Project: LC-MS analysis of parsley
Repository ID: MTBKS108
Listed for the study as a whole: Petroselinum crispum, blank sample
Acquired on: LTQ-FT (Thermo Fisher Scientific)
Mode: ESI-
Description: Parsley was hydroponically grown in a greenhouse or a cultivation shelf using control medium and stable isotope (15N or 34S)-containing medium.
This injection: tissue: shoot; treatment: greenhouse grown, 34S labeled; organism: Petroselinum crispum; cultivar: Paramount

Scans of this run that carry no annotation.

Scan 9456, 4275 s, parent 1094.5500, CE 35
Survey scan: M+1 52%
327.205 / 15
707.390 / 17
751.317 / 10
838.379 / 6
856.308 / 5
962.873 / 5
963.585 / 15
989.318 / 78
1006.776 / 17
1007.554 / 100
1033.552 / 5
1050.538 / 22
1075.886 / 8
1076.523 / 81

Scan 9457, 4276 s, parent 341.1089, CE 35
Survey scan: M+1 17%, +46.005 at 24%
100.992 / 6
113.071 / 15
118.973 / 19
142.924 / 20
161.003 / 28
178.990 / 100
183.162 / 9
199.051 / 5
235.216 / 10
280.991 / 7
297.121 / 27
322.343 / 15
323.295 / 44
325.341 / 21

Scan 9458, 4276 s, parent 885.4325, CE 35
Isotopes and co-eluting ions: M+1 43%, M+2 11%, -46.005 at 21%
738.271 / 27
744.257 / 39
765.476 / 42
790.601 / 21
797.989 / 31
821.934 / 19
823.220 / 34
824.009 / 19
829.923 / 46
859.166 / 20
863.483 / 58
865.999 / 25
868.075 / 100
869.914 / 23

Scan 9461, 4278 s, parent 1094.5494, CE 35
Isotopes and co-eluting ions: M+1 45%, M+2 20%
397.191 / 11
415.106 / 6
690.140 / 8
707.455 / 10
838.157 / 11
963.489 / 28
988.796 / 20
989.547 / 72
1005.950 / 6
1006.993 / 25
1007.658 / 88
1033.646 / 11
1050.367 / 48
1076.344 / 100

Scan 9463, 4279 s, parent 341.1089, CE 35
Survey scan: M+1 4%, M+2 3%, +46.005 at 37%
112.994 / 20
119.053 / 15
135.014 / 6
142.987 / 18
160.912 / 23
178.885 / 100
183.031 / 6
199.180 / 6
235.119 / 6
279.248 / 7
296.997 / 21
322.274 / 11
323.295 / 60
326.294 / 6

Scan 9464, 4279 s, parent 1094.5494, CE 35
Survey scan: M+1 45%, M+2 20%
707.454 / 4
708.363 / 10
839.308 / 5
964.542 / 32
989.616 / 15
990.487 / 38
1007.817 / 31
1008.473 / 70
1016.580 / 5
1034.491 / 8
1050.528 / 12
1051.467 / 35
1075.911 / 8
1077.282 / 100

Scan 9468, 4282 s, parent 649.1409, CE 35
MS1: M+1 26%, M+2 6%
432.180 / 5
564.604 / 4
590.182 / 8
604.160 / 15
605.055 / 10
606.267 / 100
631.295 / 6

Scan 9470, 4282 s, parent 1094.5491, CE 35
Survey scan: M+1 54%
708.344 / 9
964.457 / 26
966.606 / 7
989.750 / 9
990.540 / 52
1007.551 / 7
1008.546 / 100
1034.518 / 7
1050.727 / 5
1051.399 / 31
1052.044 / 4
1076.884 / 11
1077.551 / 96

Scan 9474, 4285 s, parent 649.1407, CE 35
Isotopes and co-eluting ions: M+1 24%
476.389 / 4
531.693 / 5
590.289 / 7
604.433 / 18
605.632 / 9
606.296 / 100
633.054 / 5
634.223 / 12

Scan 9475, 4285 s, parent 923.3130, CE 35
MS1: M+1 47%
519.282 / 7
567.379 / 12
699.394 / 9
711.163 / 4
715.246 / 4
727.202 / 29
729.239 / 10
747.245 / 31
781.201 / 19
875.321 / 44
887.134 / 5
905.278 / 100

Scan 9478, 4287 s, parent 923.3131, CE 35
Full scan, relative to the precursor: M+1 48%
351.418 / 6
519.011 / 4
549.278 / 8
567.334 / 9
699.296 / 4
727.117 / 43
729.210 / 14
747.256 / 62
781.126 / 31
875.183 / 61
887.308 / 11
904.775 / 24
905.391 / 100

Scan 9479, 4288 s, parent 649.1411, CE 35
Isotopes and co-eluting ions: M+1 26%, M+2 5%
423.054 / 4
604.333 / 26
605.556 / 6
606.284 / 100

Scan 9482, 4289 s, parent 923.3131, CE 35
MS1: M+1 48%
502.290 / 5
550.057 / 6
567.466 / 5
568.214 / 12
727.286 / 15
728.197 / 32
729.308 / 5
730.361 / 15
747.676 / 11
748.309 / 33
781.240 / 5
782.333 / 25
876.235 / 50
906.318 / 100

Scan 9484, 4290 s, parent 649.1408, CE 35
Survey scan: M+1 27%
604.595 / 7
605.199 / 100

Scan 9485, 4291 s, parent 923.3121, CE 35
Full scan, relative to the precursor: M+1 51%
549.324 / 5
567.308 / 15
727.121 / 42
729.246 / 12
747.258 / 46
781.345 / 15
875.267 / 46
887.238 / 8
905.196 / 100

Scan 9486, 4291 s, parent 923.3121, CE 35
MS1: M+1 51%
551.277 / 6
567.135 / 12
568.207 / 7
682.366 / 4
727.185 / 15
728.183 / 36
729.554 / 10
730.324 / 8
747.199 / 14
748.336 / 45
782.313 / 15
876.220 / 51
888.176 / 9
906.111 / 100

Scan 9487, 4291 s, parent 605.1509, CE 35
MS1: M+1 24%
269.042 / 83
270.090 / 95
311.311 / 4
312.193 / 6
444.312 / 6
473.411 / 16
474.288 / 52
546.172 / 56
563.187 / 11
564.272 / 100

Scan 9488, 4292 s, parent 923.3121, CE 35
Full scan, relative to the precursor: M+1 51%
432.405 / 4
568.210 / 6
569.083 / 6
682.442 / 5
728.161 / 8
729.278 / 24
730.179 / 5
731.226 / 14
748.269 / 4
749.166 / 16
783.265 / 8
877.287 / 36
907.296 / 100

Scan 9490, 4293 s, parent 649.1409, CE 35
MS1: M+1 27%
605.128 / 100

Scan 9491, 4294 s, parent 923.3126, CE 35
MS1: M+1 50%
550.221 / 5
552.245 / 5
567.172 / 5
568.115 / 9
700.210 / 5
727.048 / 11
728.244 / 47
729.273 / 5
730.242 / 12
747.240 / 12
748.192 / 34
782.293 / 18
876.273 / 50
906.154 / 100

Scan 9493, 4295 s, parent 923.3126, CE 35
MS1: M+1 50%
568.576 / 10
727.256 / 13
728.258 / 19
729.243 / 47
748.134 / 16
749.253 / 30
783.426 / 12
861.230 / 5
876.558 / 9
877.312 / 43
881.432 / 7
889.009 / 6
907.221 / 100

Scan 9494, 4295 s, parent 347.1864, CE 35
303.206 / 100

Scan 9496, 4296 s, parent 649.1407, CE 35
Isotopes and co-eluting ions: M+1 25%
605.108 / 100

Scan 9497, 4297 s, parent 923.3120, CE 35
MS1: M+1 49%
505.546 / 6
519.855 / 8
568.149 / 9
569.137 / 7
728.214 / 15
729.271 / 59
731.285 / 31
748.040 / 20
749.242 / 57
783.228 / 15
877.197 / 77
881.066 / 7
906.595 / 11
907.292 / 100

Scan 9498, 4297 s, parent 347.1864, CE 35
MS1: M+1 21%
303.233 / 100

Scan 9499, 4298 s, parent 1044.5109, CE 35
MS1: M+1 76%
308.059 / 100
771.490 / 11
786.382 / 6
880.430 / 16
958.354 / 5
960.590 / 8
976.105 / 6
981.806 / 10
982.649 / 5
1000.343 / 5
1014.976 / 4
1026.468 / 63

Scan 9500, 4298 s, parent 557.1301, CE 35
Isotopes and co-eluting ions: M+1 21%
471.186 / 6
511.337 / 6
513.042 / 100

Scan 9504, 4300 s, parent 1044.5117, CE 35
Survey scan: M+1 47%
307.042 / 10
308.095 / 100
563.579 / 11
669.132 / 14
769.538 / 12
840.409 / 16
859.660 / 11
928.302 / 19
968.480 / 20
982.193 / 52
1008.295 / 22
1025.566 / 39
1026.220 / 39
1027.056 / 27

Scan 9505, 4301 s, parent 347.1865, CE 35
303.307 / 100

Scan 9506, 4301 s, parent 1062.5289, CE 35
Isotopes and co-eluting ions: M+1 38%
306.156 / 53
605.220 / 15
702.277 / 18
727.676 / 100
731.536 / 38
982.237 / 37
988.791 / 16
1000.505 / 72
1015.771 / 93
1016.925 / 62
1025.592 / 36
1026.634 / 15
1042.305 / 21
1044.410 / 89

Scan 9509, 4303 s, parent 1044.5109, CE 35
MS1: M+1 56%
308.173 / 100
807.472 / 5
875.486 / 7
948.157 / 5
1014.095 / 11
1025.823 / 26
1026.472 / 16

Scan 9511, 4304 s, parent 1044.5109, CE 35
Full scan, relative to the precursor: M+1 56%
308.163 / 85
309.204 / 38
831.157 / 70
883.900 / 71
904.878 / 19
955.865 / 51
959.032 / 22
977.368 / 30
981.065 / 100
983.671 / 62
986.873 / 21
1000.960 / 30
1007.767 / 18
1027.475 / 65

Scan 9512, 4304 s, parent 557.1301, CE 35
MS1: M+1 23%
513.075 / 100
535.193 / 6

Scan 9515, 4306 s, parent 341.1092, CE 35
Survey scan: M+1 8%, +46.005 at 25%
112.947 / 21
119.104 / 9
143.057 / 25
160.913 / 17
179.001 / 100
183.033 / 8
184.073 / 7
235.196 / 7
279.139 / 7
295.154 / 8
297.104 / 34
322.231 / 11
323.320 / 49
325.183 / 26

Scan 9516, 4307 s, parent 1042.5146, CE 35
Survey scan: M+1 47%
305.991 / 78
786.174 / 10
926.308 / 26
932.193 / 9
956.278 / 12
1012.472 / 17
1022.905 / 24
1024.342 / 100

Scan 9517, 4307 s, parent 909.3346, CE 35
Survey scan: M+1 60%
553.297 / 5
699.467 / 4
712.367 / 17
713.316 / 41
715.299 / 5
727.302 / 14
733.346 / 13
767.320 / 24
861.235 / 82
873.318 / 8
891.277 / 100

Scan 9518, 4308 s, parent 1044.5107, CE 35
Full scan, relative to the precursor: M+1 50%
308.113 / 77
309.085 / 70
759.265 / 21
795.280 / 41
947.225 / 17
961.379 / 31
963.521 / 34
980.928 / 84
983.384 / 35
985.999 / 18
986.736 / 13
1011.120 / 22
1026.886 / 36
1027.608 / 100

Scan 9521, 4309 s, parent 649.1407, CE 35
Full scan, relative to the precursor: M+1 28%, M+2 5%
604.490 / 10
606.211 / 100

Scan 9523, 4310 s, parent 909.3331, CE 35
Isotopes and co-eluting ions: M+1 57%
712.404 / 15
713.245 / 70
727.216 / 13
733.349 / 11
767.322 / 24
861.348 / 73
873.106 / 12
891.250 / 100

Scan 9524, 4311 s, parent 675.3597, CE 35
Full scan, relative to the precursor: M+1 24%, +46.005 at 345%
215.099 / 11
235.113 / 7
305.245 / 11
397.091 / 100
415.234 / 53
477.529 / 4

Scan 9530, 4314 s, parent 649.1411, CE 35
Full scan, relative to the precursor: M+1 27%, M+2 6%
508.955 / 6
604.386 / 7
605.169 / 8
606.236 / 100
627.872 / 7
629.474 / 4
631.710 / 4

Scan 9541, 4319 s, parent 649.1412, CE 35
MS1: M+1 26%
605.173 / 100

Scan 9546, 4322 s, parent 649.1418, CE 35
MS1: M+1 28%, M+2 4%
605.275 / 100

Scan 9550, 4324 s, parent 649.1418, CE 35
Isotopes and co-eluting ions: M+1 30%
605.150 / 100

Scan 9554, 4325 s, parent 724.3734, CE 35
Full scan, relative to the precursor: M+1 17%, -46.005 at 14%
306.174 / 4
393.294 / 5
418.129 / 4
431.066 / 4
446.294 / 5
464.004 / 10
629.543 / 6
657.875 / 9
677.263 / 14
678.110 / 100
706.277 / 5

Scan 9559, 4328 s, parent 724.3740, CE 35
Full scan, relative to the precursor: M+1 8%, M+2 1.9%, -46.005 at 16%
302.073 / 22
398.152 / 29
399.288 / 21
400.209 / 20
417.102 / 12
446.066 / 17
464.197 / 22
495.801 / 12
564.249 / 43
676.082 / 54
677.495 / 35
678.260 / 100
703.655 / 27
706.842 / 62

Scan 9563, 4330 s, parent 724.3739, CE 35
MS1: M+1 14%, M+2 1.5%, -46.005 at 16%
344.265 / 8
393.059 / 9
397.861 / 9
446.083 / 14
464.148 / 13
476.469 / 8
590.922 / 11
625.140 / 7
677.818 / 64
678.419 / 100
679.405 / 10
680.249 / 14
680.926 / 8
706.375 / 9

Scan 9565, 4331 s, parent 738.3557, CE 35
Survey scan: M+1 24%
293.222 / 7
356.338 / 10
401.190 / 63
402.272 / 100
454.759 / 7
588.208 / 12
605.010 / 8
606.300 / 11
660.133 / 5
678.181 / 18
691.913 / 9
694.271 / 12
696.326 / 34
718.892 / 7

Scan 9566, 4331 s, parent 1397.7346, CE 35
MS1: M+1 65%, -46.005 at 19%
1136.904 / 73
1200.811 / 100
1331.818 / 63

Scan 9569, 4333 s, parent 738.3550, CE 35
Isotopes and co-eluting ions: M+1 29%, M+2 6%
283.129 / 6
401.164 / 26
402.289 / 100
576.484 / 6
605.161 / 5
606.103 / 5
677.415 / 7
695.357 / 10
696.158 / 27
720.441 / 5

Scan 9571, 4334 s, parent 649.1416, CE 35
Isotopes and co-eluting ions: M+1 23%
416.229 / 4
604.257 / 18
606.212 / 100
632.269 / 6

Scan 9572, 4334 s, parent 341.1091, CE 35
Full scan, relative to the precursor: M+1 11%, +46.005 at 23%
100.946 / 8
113.107 / 18
118.990 / 12
143.038 / 33
160.966 / 15
179.063 / 100
296.800 / 24
323.166 / 49
325.329 / 8

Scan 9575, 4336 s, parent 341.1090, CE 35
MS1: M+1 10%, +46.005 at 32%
101.038 / 7
112.961 / 17
118.971 / 5
143.046 / 24
161.062 / 18
178.936 / 100
281.160 / 9
295.146 / 7
297.254 / 13
322.009 / 4
323.202 / 38
325.268 / 18

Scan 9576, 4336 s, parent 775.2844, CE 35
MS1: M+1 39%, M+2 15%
729.557 / 100

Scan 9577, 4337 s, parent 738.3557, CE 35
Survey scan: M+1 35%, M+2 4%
277.104 / 6
282.050 / 9
390.281 / 6
401.295 / 67
402.209 / 100
444.312 / 7
527.448 / 7
575.925 / 5
606.322 / 5
657.657 / 6
678.243 / 13
696.196 / 41
709.624 / 7
716.172 / 11

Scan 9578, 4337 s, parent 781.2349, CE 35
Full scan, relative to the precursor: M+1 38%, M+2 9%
269.110 / 11
361.286 / 12
398.775 / 24
483.226 / 29
525.357 / 23
531.082 / 16
549.964 / 36
581.390 / 40
707.796 / 16
709.466 / 11
735.613 / 12
737.106 / 100
762.650 / 11
763.643 / 80

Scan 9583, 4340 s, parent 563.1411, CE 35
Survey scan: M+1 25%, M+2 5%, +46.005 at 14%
269.077 / 100
311.124 / 4
431.240 / 14

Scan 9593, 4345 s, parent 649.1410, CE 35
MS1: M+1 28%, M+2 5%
605.178 / 100

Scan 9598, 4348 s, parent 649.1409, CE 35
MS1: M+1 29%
605.146 / 100

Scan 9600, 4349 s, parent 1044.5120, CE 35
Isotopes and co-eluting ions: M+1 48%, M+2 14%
290.163 / 6
308.067 / 100
387.145 / 10
797.062 / 8
869.119 / 7
915.287 / 24
920.363 / 6
982.602 / 8
1014.025 / 5
1026.374 / 27

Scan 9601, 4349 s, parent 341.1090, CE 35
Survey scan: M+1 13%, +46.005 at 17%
113.018 / 16
143.050 / 21
160.931 / 21
179.030 / 100
281.067 / 4
295.084 / 18
297.088 / 27
305.210 / 6
322.321 / 6
323.305 / 50
325.403 / 18

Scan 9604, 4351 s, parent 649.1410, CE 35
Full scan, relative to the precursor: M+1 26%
605.166 / 100

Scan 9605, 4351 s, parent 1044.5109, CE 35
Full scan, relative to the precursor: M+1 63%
306.064 / 15
308.310 / 100
650.075 / 11
714.695 / 27
792.828 / 93
958.118 / 10
982.372 / 75
998.617 / 12
1016.309 / 18
1023.670 / 39
1026.487 / 81

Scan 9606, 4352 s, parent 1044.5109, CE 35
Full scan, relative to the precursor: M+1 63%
308.057 / 100
309.191 / 50
326.122 / 10
614.883 / 10
883.865 / 13
981.179 / 50
983.710 / 7
985.495 / 26
1000.737 / 12
1009.503 / 7
1027.702 / 15

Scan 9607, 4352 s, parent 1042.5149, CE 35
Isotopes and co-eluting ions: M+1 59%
306.040 / 100
827.493 / 9
860.670 / 37
953.038 / 32
966.643 / 20
996.548 / 20
997.978 / 14
1024.279 / 58

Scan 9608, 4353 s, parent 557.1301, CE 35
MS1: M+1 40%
513.229 / 100
537.188 / 4
539.356 / 5

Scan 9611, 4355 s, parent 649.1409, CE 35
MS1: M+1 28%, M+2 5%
491.275 / 4
536.192 / 4
604.157 / 32
605.095 / 16
606.267 / 100
640.396 / 9

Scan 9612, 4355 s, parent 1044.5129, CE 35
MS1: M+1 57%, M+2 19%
306.358 / 8
308.155 / 100
685.778 / 10
914.807 / 6
941.673 / 11
981.814 / 5
997.761 / 11
1026.647 / 46

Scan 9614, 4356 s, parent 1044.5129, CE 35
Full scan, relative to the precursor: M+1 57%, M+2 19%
308.043 / 64
309.328 / 34
606.614 / 22
693.082 / 17
701.068 / 22
902.557 / 30
957.324 / 41
971.520 / 19
980.863 / 100
997.731 / 20
1000.637 / 22
1009.496 / 25
1020.832 / 20
1027.668 / 33

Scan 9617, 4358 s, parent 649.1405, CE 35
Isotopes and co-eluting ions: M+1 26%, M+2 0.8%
604.291 / 53
606.319 / 100

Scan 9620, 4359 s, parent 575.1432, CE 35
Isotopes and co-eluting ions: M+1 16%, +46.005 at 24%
457.346 / 5
501.081 / 20
519.139 / 5
530.433 / 4
531.078 / 100

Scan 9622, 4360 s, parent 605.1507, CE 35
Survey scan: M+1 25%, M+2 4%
269.019 / 100
311.162 / 5
443.185 / 5
473.117 / 31
545.220 / 32
563.139 / 69

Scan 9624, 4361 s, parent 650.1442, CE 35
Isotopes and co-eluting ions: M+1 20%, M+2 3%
590.531 / 7
604.426 / 10
606.228 / 100
631.765 / 4

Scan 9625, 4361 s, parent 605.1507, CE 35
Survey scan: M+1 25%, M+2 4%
269.057 / 78
270.134 / 91
312.185 / 5
456.175 / 4
473.140 / 13
474.264 / 41
545.170 / 10
546.230 / 45
563.286 / 10
564.252 / 100

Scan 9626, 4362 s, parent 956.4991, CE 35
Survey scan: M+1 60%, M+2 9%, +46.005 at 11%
309.240 / 5
310.110 / 11
327.237 / 41
353.253 / 5
545.316 / 10
563.316 / 11
694.445 / 5
825.109 / 24
825.790 / 12
851.535 / 69
869.437 / 100
895.370 / 14
912.333 / 59
938.419 / 71

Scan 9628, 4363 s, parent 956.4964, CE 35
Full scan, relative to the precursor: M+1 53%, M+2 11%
309.142 / 6
310.212 / 6
327.116 / 43
353.050 / 6
545.332 / 17
563.415 / 12
825.485 / 19
851.544 / 85
868.053 / 7
869.404 / 100
895.500 / 12
911.889 / 7
912.564 / 36
938.395 / 94

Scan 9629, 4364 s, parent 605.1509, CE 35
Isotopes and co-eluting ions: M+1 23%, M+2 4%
269.056 / 83
270.008 / 91
312.146 / 5
444.191 / 8
456.290 / 6
473.181 / 12
474.176 / 50
545.481 / 8
546.217 / 54
563.029 / 9
564.175 / 100

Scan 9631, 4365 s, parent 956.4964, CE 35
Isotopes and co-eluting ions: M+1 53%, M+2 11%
310.146 / 9
311.140 / 5
327.257 / 27
328.310 / 25
545.332 / 7
546.265 / 8
583.311 / 5
826.559 / 15
852.358 / 60
869.463 / 12
870.470 / 100
913.415 / 45
938.830 / 7
939.441 / 76

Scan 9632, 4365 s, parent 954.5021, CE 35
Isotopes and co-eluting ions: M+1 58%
307.168 / 15
325.228 / 38
469.109 / 10
543.328 / 11
561.092 / 10
587.273 / 10
692.374 / 13
823.400 / 22
849.491 / 67
867.464 / 100
893.013 / 8
910.475 / 43
936.416 / 92
937.247 / 11

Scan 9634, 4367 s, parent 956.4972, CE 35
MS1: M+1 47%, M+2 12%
310.253 / 8
327.234 / 33
545.312 / 19
563.298 / 10
589.391 / 9
694.315 / 7
824.480 / 6
825.338 / 18
851.375 / 61
869.489 / 100
912.247 / 27
937.849 / 10
938.519 / 81
939.742 / 6

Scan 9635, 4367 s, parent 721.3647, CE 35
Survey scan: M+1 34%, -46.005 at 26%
285.322 / 4
397.083 / 7
465.083 / 5
483.391 / 25
484.491 / 15
532.368 / 4
601.252 / 5
605.176 / 4
675.213 / 100
677.152 / 7
702.853 / 9

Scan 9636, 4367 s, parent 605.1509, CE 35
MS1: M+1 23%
269.138 / 88
270.095 / 100
311.216 / 4
444.214 / 9
473.216 / 15
474.125 / 42
545.323 / 6
546.110 / 47
563.481 / 21
564.203 / 88

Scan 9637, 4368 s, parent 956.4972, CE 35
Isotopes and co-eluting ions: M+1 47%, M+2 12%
311.270 / 8
327.345 / 31
328.286 / 12
480.130 / 8
546.224 / 25
564.315 / 13
826.602 / 17
851.612 / 17
852.480 / 62
869.831 / 18
870.445 / 100
896.158 / 12
913.534 / 38
939.356 / 96

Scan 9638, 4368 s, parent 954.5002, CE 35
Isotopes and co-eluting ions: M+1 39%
308.293 / 20
325.109 / 49
453.296 / 7
543.121 / 18
561.324 / 16
587.546 / 7
692.329 / 11
823.143 / 9
849.394 / 79
867.506 / 100
893.477 / 7
910.062 / 19
910.732 / 7
936.514 / 100

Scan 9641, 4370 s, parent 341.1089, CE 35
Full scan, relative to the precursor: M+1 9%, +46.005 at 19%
101.030 / 8
113.007 / 15
118.975 / 12
143.019 / 23
161.019 / 8
179.045 / 100
199.074 / 6
280.792 / 7
295.035 / 6
296.774 / 7
322.311 / 5
323.333 / 47

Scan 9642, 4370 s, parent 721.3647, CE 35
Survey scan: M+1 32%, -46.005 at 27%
397.257 / 19
415.028 / 12
471.548 / 10
483.237 / 21
484.445 / 9
593.149 / 8
675.232 / 100
701.287 / 6
703.200 / 11

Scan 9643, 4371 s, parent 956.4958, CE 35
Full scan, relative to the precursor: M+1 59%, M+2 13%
327.252 / 21
328.228 / 28
546.192 / 10
563.474 / 10
589.264 / 18
695.337 / 11
743.491 / 11
826.347 / 23
836.501 / 10
852.480 / 57
870.563 / 100
896.510 / 15
913.556 / 42
939.372 / 98

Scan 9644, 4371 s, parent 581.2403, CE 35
493.379 / 27
537.218 / 100

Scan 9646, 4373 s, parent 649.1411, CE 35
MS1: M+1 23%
605.168 / 100

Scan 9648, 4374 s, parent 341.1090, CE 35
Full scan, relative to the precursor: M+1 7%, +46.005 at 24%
100.990 / 8
112.977 / 24
118.941 / 12
130.949 / 7
143.093 / 20
148.916 / 8
160.945 / 23
179.030 / 100
278.855 / 5
297.241 / 28
298.672 / 12
322.111 / 13
323.212 / 66
325.261 / 13

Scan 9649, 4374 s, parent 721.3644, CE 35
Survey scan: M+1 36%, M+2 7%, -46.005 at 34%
396.906 / 5
483.656 / 17
484.467 / 12
508.394 / 6
576.899 / 6
578.981 / 7
605.064 / 7
632.679 / 10
647.427 / 8
675.019 / 100
675.752 / 25
685.305 / 9
700.453 / 13
703.368 / 10
